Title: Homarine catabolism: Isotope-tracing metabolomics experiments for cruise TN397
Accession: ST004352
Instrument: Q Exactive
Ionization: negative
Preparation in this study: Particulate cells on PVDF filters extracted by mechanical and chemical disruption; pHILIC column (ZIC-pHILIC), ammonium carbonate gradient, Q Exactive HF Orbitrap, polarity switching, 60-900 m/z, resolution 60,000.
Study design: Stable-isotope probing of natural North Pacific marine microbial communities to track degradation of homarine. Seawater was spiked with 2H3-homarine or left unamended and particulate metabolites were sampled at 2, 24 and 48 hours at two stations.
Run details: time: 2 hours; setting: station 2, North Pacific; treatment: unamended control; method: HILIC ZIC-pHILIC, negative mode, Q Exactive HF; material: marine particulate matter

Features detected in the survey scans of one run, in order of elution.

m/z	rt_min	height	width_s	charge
146.0351	7.67	4.2e5	6	-
198.0780	7.67	4.2e5	5	-
161.0825	7.67	4.1e5	4	-
139.0503	7.67	4.0e5	6	-
162.0776	7.67	3.9e5	6	-
135.0554	7.67	3.8e5	5	-
191.0933	7.67	3.8e5	7	-
117.0196	7.67	3.7e5	7	-
67.0289	7.67	3.6e5	9	-
187.0619	7.67	3.6e5	5	-
125.0347	7.67	3.5e5	4	-
84.0192	7.67	3.5e5	6	-
74.9926	7.67	3.4e5	5	-
201.0776	7.67	3.4e5	5	-
137.0458	7.67	3.4e5	5	-
69.0082	7.67	3.3e5	5	-
116.0243	7.67	3.3e5	6	-
104.0243	7.67	3.2e5	5	-
160.0509	7.67	3.1e5	5	-
151.0617	7.67	3.1e5	7	-
164.0823	7.67	3.1e5	7	-
190.0729	7.67	3.0e5	6	-
173.0461	7.67	2.9e5	5	-
98.0348	7.67	2.9e5	6	-
112.0505	7.67	2.8e5	4	-
137.0347	7.67	2.8e5	4	-
165.0775	7.67	2.8e5	6	-
152.0457	7.67	2.8e5	4	-
213.0890	7.67	2.8e5	7	-
188.0933	7.67	2.7e5	6	-
113.0345	7.67	2.6e5	5	-
172.9572	7.67	2.5e5	6	-
89.0133	7.67	2.5e5	7	-
174.0666	7.67	2.5e5	5	-
84.0079	7.67	2.4e5	126	-
95.0603	7.67	2.4e5	6	-
114.0185	7.67	2.3e5	7	-
119.0604	7.67	2.3e5	6	-
110.0237	7.67	2.3e5	7	-
115.0502	7.67	2.1e5	8	-
148.0619	7.67	2.1e5	10	-
80.8773	7.67	1.9e5	15	-
183.0670	7.67	1.9e5	9	-
78.8808	7.67	1.9e5	16	-
138.0299	7.67	1.8e5	5	-
123.0189	7.67	1.8e5	5	-
127.0502	7.67	1.8e5	8	-
87.0076	7.67	1.7e5	18	-
96.0079	7.67	1.4e5	7	-
226.9387	7.67	1.3e5	13	-
95.9749	7.67	1.2e5	39	-
93.0446	7.67	1.1e5	5	-
115.0390	7.67	1.0e5	19	-
392.8195	7.68	1.7e5	26	-
61.9981	7.68	1.2e5	11	-
220.7665	7.70	1.4e5	50	-
87.0188	7.70	9.6e4	43	-
80.9020	7.70	8.4e4	39	-
78.9046	7.70	7.4e4	14	-
305.6793	7.71	3.5e5	51	-
224.7625	7.71	2.5e5	53	-
390.8215	7.71	1.3e5	19	-
77.9684	7.71	6.7e4	54	-
152.0014	7.73	1.0e5	34	-
61.1150	7.74	2.3e5	37	-
292.0048	7.74	1.4e5	23	-
184.8222	7.74	1.4e5	10	-
160.8422	7.74	1.3e5	20	-
80.9289	7.74	1.1e5	28	-
78.9551	7.74	1.1e5	8	-
78.9305	7.74	9.9e4	33	-
290.0070	7.74	9.5e4	31	-
174.9060	7.74	8.3e4	10	-
178.8434	7.77	1.6e5	44	-
167.8508	7.77	1.5e5	48	-
63.9994	7.77	1.2e5	77	-
117.0910	7.77	7.7e4	10	-
182.8243	7.79	2.5e5	20	-
180.0520	7.79	1.3e5	15	-
254.8820	7.81	5.0e5	14	-
61.0270	7.81	1.3e5	26	-
264.7367	7.81	7.1e4	7	-
301.8886	7.82	1.6e5	16	-
180.8414	7.82	1.5e5	45	-
180.8263	7.82	1.2e5	19	-
307.6771	7.82	7.2e4	7	-
124.0466	7.82	6.7e4	8	-
109.9408	7.82	6.0e4	7	-
76.9868	7.85	3.8e5	7	-
160.0508	7.85	1.3e5	5	-
140.0455	7.85	1.2e5	5	-
80.9024	7.85	1.2e5	10	-
165.0773	7.87	8.1e4	5	-
168.0494	7.88	1.3e5	45	-
78.9311	7.88	6.7e4	5	-
226.9364	7.88	5.7e4	7	-
109.0048	7.90	7.7e4	11	-
157.0511	7.91	4.6e5	7	-
171.0668	7.91	4.3e5	7	-
135.0666	7.91	3.6e5	6	-
108.0192	7.91	3.5e5	7	-
159.0668	7.91	3.4e5	7	-
162.0665	7.91	3.4e5	4	-
175.0618	7.91	3.4e5	4	-
138.0663	7.91	3.0e5	8	-
146.0714	7.91	2.6e5	8	-
108.0556	7.91	2.5e5	7	-
173.0825	7.91	2.5e5	7	-
160.0620	7.91	2.4e5	5	-
200.0935	7.91	2.3e5	3	-
133.0397	7.91	1.9e5	6	-
94.0399	7.91	1.5e5	5	-
139.0503	7.91	1.2e5	15	-
188.0931	7.91	1.1e5	8	-
127.0502	7.91	1.1e5	5	-
135.0301	7.91	1.1e5	7	-
96.0079	7.91	1.1e5	28	-
164.0457	7.91	1.1e5	22	-
162.0775	7.91	1.0e5	26	-
123.0666	7.91	9.0e4	12	-
71.0126	7.91	8.4e4	30	-
94.0035	7.91	8.2e4	6	-
157.0113	7.93	7.2e4	31	-
100.0028	7.93	6.0e4	5	-
195.9973	7.94	2.1e5	17	-
61.0366	7.94	1.4e5	29	-
279.9200	7.94	9.1e4	15	-
138.0219	7.94	7.9e4	18	-
79.9561	7.94	7.2e4	31	-
154.0865	7.94	6.3e4	29	-
80.8772	7.96	2.4e5	8	-
78.8807	7.96	1.9e5	9	-
197.9953	7.96	1.8e5	17	-
277.9220	7.96	1.5e5	17	-
78.9657	7.96	7.9e4	6	-
211.9120	7.96	5.2e4	7	-
61.9981	7.97	1.3e5	64	-
100.9845	7.97	1.1e5	79	-
139.9372	7.97	6.4e4	7	-
80.9534	7.99	2.0e5	8	-
78.9540	7.99	1.4e5	15	-
119.0240	7.99	1.2e5	13	-
80.9024	7.99	7.9e4	13	-
82.9597	7.99	6.1e4	39	-
171.1383	7.99	4.7e4	9	-
114.9352	8.00	3.0e5	35	-
102.0549	8.00	2.2e5	98	-
80.9546	8.00	1.2e5	14	-
248.7661	8.00	6.5e4	15	-
152.9949	8.02	2.2e5	11	-
200.0936	8.02	1.2e5	7	-
225.0891	8.02	8.7e4	6	-
190.0728	8.02	7.9e4	11	-
112.0394	8.02	7.7e4	26	-
146.0544	8.02	7.5e4	7	-
135.0666	8.03	1.7e5	8	-
61.0270	8.03	1.2e5	25	-
256.2362	8.03	9.4e4	15	-
185.0825	8.03	8.3e4	6	-
164.0821	8.03	7.4e4	16	-
152.0457	8.03	6.9e4	12	-
178.0616	8.03	6.6e4	8	-
275.9241	8.03	6.5e4	16	-
179.0567	8.05	9.9e4	8	-
88.0028	8.05	8.4e4	41	-
117.0909	8.05	8.2e4	15	-
284.2677	8.05	8.0e4	24	-
148.0620	8.05	6.9e4	18	-
174.0665	8.05	6.7e4	16	-
88.0392	8.05	6.1e4	8	-
185.9489	8.05	5.6e4	10	-
303.8867	8.06	1.6e5	30	-
214.0775	8.06	6.0e4	11	-
267.0737	8.08	3.0e5	18	-
119.0603	8.08	6.9e4	15	-
394.8171	8.08	4.8e4	6	-
173.0924	8.09	1.4e5	20	-
73.0157	8.12	7.4e4	27	-
135.9700	8.12	6.8e4	49	-
129.0295	8.12	5.3e4	9	-
93.0446	8.12	5.2e4	6	-
188.0930	8.12	5.0e4	7	-
76.9868	8.14	4.0e5	4	-
140.0455	8.14	7.6e4	10	-
339.9041	8.15	7.2e4	20	-
123.0666	8.15	5.7e4	10	-
61.0361	8.17	1.0e5	17	-
266.0897	8.17	7.4e4	13	-
210.0782	8.17	6.7e4	5	-
292.0048	8.17	6.1e4	16	-
61.0093	8.17	5.4e4	8	-
165.0774	8.19	6.5e4	9	-
332.8596	8.22	8.2e4	19	-
116.9275	8.22	7.5e4	35	-
184.8222	8.22	4.8e4	14	-
115.0390	8.23	8.2e4	50	-
150.0664	8.25	3.8e5	5	-
61.0018	8.25	1.5e5	10	-
100.0029	8.25	6.8e4	65	-
117.0189	8.25	6.2e4	15	-
122.0713	8.25	5.1e4	11	-
115.0502	8.25	4.9e4	6	-
115.0290	8.25	4.5e4	11	-
412.1475	8.26	8.6e4	17	-
129.0547	8.26	5.7e4	6	-
79.0289	8.26	5.7e4	24	-
139.9371	8.29	8.1e4	62	-
253.8837	8.29	6.3e4	30	-
105.0182	8.29	6.1e4	18	-
330.8618	8.29	5.9e4	22	-
211.9121	8.29	5.8e4	5	-
255.7355	8.29	5.0e4	9	-
218.8958	8.29	4.9e4	9	-
154.9466	8.29	4.3e4	8	-
259.7314	8.31	1.7e5	7	-
348.8695	8.31	7.4e4	17	-
255.8817	8.31	7.0e4	25	-
261.7294	8.31	5.8e4	9	-
248.7662	8.31	5.3e4	6	-
94.9307	8.32	5.2e4	11	-
249.1773	8.32	4.4e4	4	-
257.7337	8.34	1.5e5	9	-
180.8122	8.34	6.8e4	11	-
129.0296	8.34	4.5e4	9	-
214.0811	8.36	7.6e4	10	-
80.0106	8.36	4.8e4	21	-
76.9868	8.37	3.9e5	8	-
138.0300	8.37	1.2e5	10	-
346.8718	8.37	1.1e5	13	-
76.0028	8.37	9.2e4	20	-
140.0455	8.37	9.0e4	11	-
176.8167	8.37	8.0e4	12	-
211.7859	8.37	6.4e4	15	-
158.0715	8.37	4.4e4	8	-
131.0353	8.39	4.3e5	12	-
136.0506	8.39	4.0e5	9	-
163.0617	8.39	3.8e5	10	-
66.0085	8.39	3.5e5	7	-
118.0400	8.39	3.4e5	13	-
147.0667	8.39	3.2e5	11	-
93.0082	8.39	2.4e5	10	-
108.0192	8.39	2.3e5	10	-
186.0779	8.39	1.9e5	13	-
108.0556	8.39	1.7e5	9	-
173.0825	8.39	1.6e5	7	-
84.0192	8.39	1.6e5	9	-
172.0621	8.39	1.3e5	16	-
134.0714	8.39	1.3e5	12	-
178.8145	8.39	1.2e5	15	-
98.0348	8.39	1.1e5	20	-
160.0508	8.39	1.1e5	12	-
104.0243	8.39	9.9e4	6	-
152.0456	8.39	8.6e4	16	-
117.0910	8.39	7.4e4	26	-
216.0886	8.39	7.3e4	9	-
471.9430	8.39	6.6e4	11	-
137.0459	8.39	6.3e4	10	-
150.0299	8.39	5.6e4	7	-
94.0035	8.39	5.1e4	10	-
156.0559	8.39	5.0e4	25	-
115.0501	8.39	4.8e4	6	-
177.0403	8.39	4.4e4	17	-
171.0669	8.40	3.6e5	9	-
175.0619	8.40	2.6e5	10	-
160.0620	8.40	1.7e5	5	-
202.0730	8.40	1.6e5	7	-
135.0666	8.40	1.6e5	7	-
146.0714	8.40	1.5e5	10	-
187.0619	8.40	1.3e5	8	-
200.0938	8.40	1.2e5	6	-
184.0622	8.40	1.2e5	13	-
179.0567	8.40	1.1e5	4	-
213.7835	8.40	1.1e5	13	-
173.0460	8.40	1.0e5	23	-
165.0774	8.40	1.0e5	8	-
162.0777	8.40	9.7e4	10	-
174.0777	8.40	9.5e4	7	-
201.0777	8.40	9.0e4	7	-
190.0728	8.40	8.6e4	19	-
158.0464	8.40	8.6e4	13	-
185.0827	8.40	8.5e4	12	-
151.0616	8.40	8.4e4	10	-
225.0891	8.40	8.0e4	8	-
191.0931	8.40	7.6e4	11	-
164.0458	8.40	7.3e4	11	-
126.0298	8.40	7.0e4	17	-
112.0505	8.40	6.4e4	5	-
191.0568	8.40	6.4e4	11	-
183.9509	8.40	6.2e4	46	-
123.0301	8.40	6.2e4	9	-
210.0781	8.40	5.6e4	21	-
228.0887	8.40	5.6e4	10	-
78.9656	8.40	5.6e4	46	-
151.0504	8.40	5.5e4	16	-
116.0343	8.40	5.5e4	4	-
211.0733	8.40	5.3e4	9	-
117.0189	8.40	5.2e4	29	-
178.0615	8.40	5.2e4	9	-
115.0291	8.40	5.0e4	16	-
239.1060	8.40	4.9e4	20	-
117.0444	8.40	4.7e4	10	-
176.0824	8.40	4.6e4	8	-
85.0395	8.40	4.2e4	13	-
154.0613	8.40	4.1e4	7	-
149.0823	8.40	4.1e4	12	-
148.0619	8.42	5.3e4	16	-
123.9010	8.43	1.2e5	13	-
215.7812	8.43	8.2e4	16	-
84.0272	8.43	6.7e4	31	-
61.0033	8.45	1.1e5	10	-
61.0368	8.45	6.4e4	10	-
187.0976	8.45	4.0e4	6	-
85.0031	8.46	5.1e4	13	-
176.9040	8.48	1.1e5	26	-
61.0363	8.48	8.2e4	32	-
136.0394	8.48	7.1e4	14	-
136.9475	8.48	4.4e4	15	-
124.9903	8.51	1.8e5	35	-
174.9061	8.54	1.2e5	18	-
215.0096	8.54	4.9e4	7	-
146.0450	8.56	1.1e5	14	-
121.0590	8.56	4.2e4	9	-
259.9361	8.57	5.9e4	7	-
101.0345	8.57	5.2e4	50	-
74.9607	8.57	5.2e4	35	-
61.0040	8.60	5.8e4	17	-
92.0324	8.60	5.3e4	10	-
79.9562	8.60	4.6e4	52	-
242.1038	8.60	4.4e4	35	-
61.0175	8.62	3.9e5	5	-
133.0509	8.62	3.5e5	38	-
122.0349	8.62	2.9e5	11	-
98.0348	8.62	6.8e4	15	-
225.0891	8.62	5.9e4	7	-
188.0572	8.62	4.7e4	32	-
93.0447	8.62	4.5e4	23	-
136.8765	8.63	5.7e4	36	-
248.7661	8.63	5.6e4	14	-
94.9306	8.63	5.0e4	13	-
137.0459	8.65	7.2e4	7	-
94.0035	8.65	5.8e4	7	-
249.1776	8.65	4.3e4	7	-
154.9466	8.65	4.1e4	10	-
184.9266	8.65	4.0e4	16	-
66.0085	8.67	2.6e5	10	-
101.0596	8.67	1.5e5	43	-
121.0397	8.67	1.2e5	14	-
202.0730	8.67	9.3e4	9	-
94.0399	8.67	5.9e4	38	-
122.0543	8.67	4.3e4	11	-
146.0714	8.68	1.1e5	28	-
191.0932	8.68	6.0e4	16	-
144.8688	8.68	4.2e4	8	-
182.9294	8.70	7.7e4	20	-
167.8359	8.71	2.7e5	41	-
171.8308	8.71	1.7e5	35	-
209.9337	8.71	1.1e5	27	-
61.0270	8.71	7.7e4	33	-
326.0071	8.71	5.0e4	7	-
280.0595	8.71	4.6e4	8	-
134.8936	8.73	3.0e5	79	-
213.0885	8.73	4.1e4	13	-
169.8332	8.74	3.4e5	34	-
155.9103	8.74	2.3e5	19	-
167.0124	8.74	1.7e5	38	-
188.0928	8.74	6.5e4	31	-
256.0592	8.74	6.2e4	12	-
135.8937	8.74	5.6e4	12	-
159.9046	8.74	4.6e4	24	-
180.0521	8.76	8.1e4	11	-
110.0237	8.76	5.6e4	21	-
288.9090	8.76	5.6e4	31	-
174.0665	8.76	5.2e4	35	-
147.0297	8.76	4.3e4	8	-
236.0787	8.76	4.1e4	7	-
132.8668	8.77	3.7e5	85	-
130.9563	8.77	3.1e5	50	-
134.8641	8.77	2.3e5	83	-
170.9961	8.77	7.8e4	21	-
247.0607	8.77	7.7e4	42	-
173.8281	8.77	6.0e4	23	-
242.0782	8.77	4.9e4	13	-
407.1558	8.77	4.2e4	17	-
112.0393	8.77	4.1e4	18	-
120.0192	8.79	7.2e4	5	-
61.0368	8.79	5.5e4	7	-
215.0094	8.79	5.2e4	7	-
211.9309	8.79	4.3e4	38	-
136.8621	8.80	1.2e5	33	-
61.0359	8.80	7.9e4	16	-
157.9074	8.82	1.6e5	25	-
136.8907	8.82	9.7e4	69	-
96.9205	8.82	6.4e4	8	-
138.8743	8.83	6.2e4	32	-
332.9161	8.85	5.6e4	39	-
195.0437	8.85	4.2e4	9	-
245.0860	8.86	7.8e4	21	-
156.0043	8.86	7.3e4	21	-
471.9431	8.86	4.3e4	16	-
151.0252	8.88	3.8e5	31	-
